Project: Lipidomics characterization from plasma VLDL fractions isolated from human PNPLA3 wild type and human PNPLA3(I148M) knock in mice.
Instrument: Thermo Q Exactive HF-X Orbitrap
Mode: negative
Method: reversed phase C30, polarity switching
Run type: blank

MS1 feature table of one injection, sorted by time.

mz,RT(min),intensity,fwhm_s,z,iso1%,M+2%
424.8891,10.07,1.5e5,5,-,-,-
369.8786,10.07,9.2e4,60,-,-,-
492.8562,10.07,7.8e4,17,-,-,-
838.9481,10.08,1.2e5,123,-,-,-
396.8915,10.08,7.4e4,12,-,-,-
1933.9252,10.10,1.2e5,11,-,-,-
484.9550,10.10,1.2e5,72,-,-,-
425.3999,10.10,9.6e4,4,-,-,-
727.6510,10.10,7.2e4,4,-,-,-
542.8538,10.11,7.4e4,7,-,-,-
212.9649,10.13,1.1e5,20,-,-,-
552.9432,10.13,1.1e5,13,-,-,-
840.9459,10.13,8.4e4,19,-,-,-
511.4737,10.16,9.3e4,12,-,-,-
349.8748,10.16,8.3e4,9,-,-,-
224.8748,10.17,1.6e5,70,-,-,-
556.8709,10.17,8.1e4,11,-,-,-
703.5914,10.19,8.6e4,24,-,-,-
249.2199,10.20,1.6e5,19,-,-,-
249.9638,10.20,1.1e5,9,-,-,-
616.8703,10.20,7.2e4,21,-,-,-
1734.9432,10.22,8.7e4,11,-,-,-
330.1119,10.22,7.6e4,11,-,-,-
249.2135,10.23,1.6e5,18,-,-,-
550.9451,10.25,9.0e4,39,-,-,-
231.0488,10.25,8.7e4,8,-,-,-
243.0605,10.25,8.2e4,21,-,-,-
743.5950,10.25,7.7e4,7,-,-,-
359.1083,10.26,1.0e5,10,-,-,-
769.5723,10.28,1.8e5,31,-,-,-
250.1600,10.28,1.3e5,33,-,-,-
249.1176,10.28,1.2e5,40,-,-,-
247.7953,10.28,1.1e5,21,-,-,-
691.5561,10.28,7.8e4,11,-,-,-
688.9578,10.28,7.6e4,24,-,-,-
249.9637,10.29,1.4e5,8,-,-,-
249.1752,10.29,8.9e4,7,-,-,-
640.8103,10.29,8.7e4,12,-,-,-
458.8950,10.29,8.2e4,4,-,-,-
208.0726,10.32,9.0e4,15,-,-,-
511.4741,10.32,8.8e4,7,-,-,-
528.4700,10.32,8.1e4,14,-,-,-
236.9299,10.34,1.5e5,16,-,-,-
250.9806,10.34,1.2e5,12,-,-,-
244.1139,10.34,1.1e5,28,-,-,-
602.8541,10.34,7.2e4,12,-,-,-
249.4388,10.34,7.2e4,7,-,-,-
1266.9853,10.36,8.2e4,30,-,-,-
245.9890,10.38,1.1e5,92,-,-,-
247.7957,10.38,1.0e5,41,-,-,-
250.1596,10.39,1.3e5,71,-,-,-
514.9217,10.39,9.6e4,11,-,-,-
1933.9305,10.39,8.9e4,10,-,-,-
466.9448,10.39,7.7e4,8,-,-,-
540.8580,10.41,1.1e5,41,-,-,-
681.6157,10.41,9.5e4,18,-,-,-
224.8764,10.44,1.8e5,58,-,-,-
401.0882,10.44,1.7e5,13,-,-,-
458.8943,10.44,8.3e4,7,-,-,-
248.9369,10.45,1.8e5,11,-,-,-
249.9638,10.45,1.4e5,11,-,-,-
1433.9626,10.45,1.2e5,37,-,-,-
743.5956,10.45,8.7e4,18,-,-,-
590.8983,10.45,7.1e4,15,-,-,-
467.4474,10.47,8.4e4,19,-,-,-
411.3856,10.47,7.6e4,15,-,-,-
248.7754,10.48,1.3e5,27,-,-,-
249.1748,10.48,9.5e4,11,-,-,-
762.6029,10.48,7.5e4,21,-,-,-
384.9484,10.51,1.2e5,55,-,-,-
304.9143,10.57,9.7e4,37,-,-,-
528.4702,10.57,9.1e4,12,-,-,-
299.0981,10.57,9.0e4,11,-,-,-
840.9469,10.57,8.8e4,10,-,-,-
362.8759,10.57,7.5e4,9,-,-,-
583.5304,10.57,7.4e4,11,-,-,-
250.9804,10.60,8.2e4,13,-,-,-
362.9415,10.60,8.0e4,13,-,-,-
224.8736,10.61,1.2e5,9,-,-,-
248.9321,10.61,1.0e5,11,-,-,-
294.9539,10.61,8.9e4,34,-,-,-
285.9095,10.61,8.3e4,10,-,-,-
249.9639,10.63,1.3e5,10,-,-,-
484.9550,10.64,1.1e5,184,-,-,-
642.8070,10.64,8.4e4,4,-,-,-
550.8807,10.67,1.3e5,23,-,-,-
610.8428,10.67,1.0e5,20,-,-,-
424.8885,10.67,8.2e4,7,-,-,-
209.0455,10.69,7.8e4,13,-,-,-
376.0680,10.69,7.3e4,11,-,-,-
482.9576,10.70,1.0e5,71,-,-,-
244.1140,10.72,9.8e4,11,-,-,-
840.9459,10.72,8.6e4,27,-,-,-
245.9890,10.73,1.1e5,64,-,-,-
728.6040,10.73,8.3e4,6,-,-,-
403.0932,10.75,8.3e4,11,-,-,-
415.9248,10.75,7.5e4,7,-,-,-
249.2133,10.76,1.4e5,5,-,-,-
248.8263,10.78,1.1e5,13,-,-,-
472.9360,10.78,7.9e4,18,-,-,-
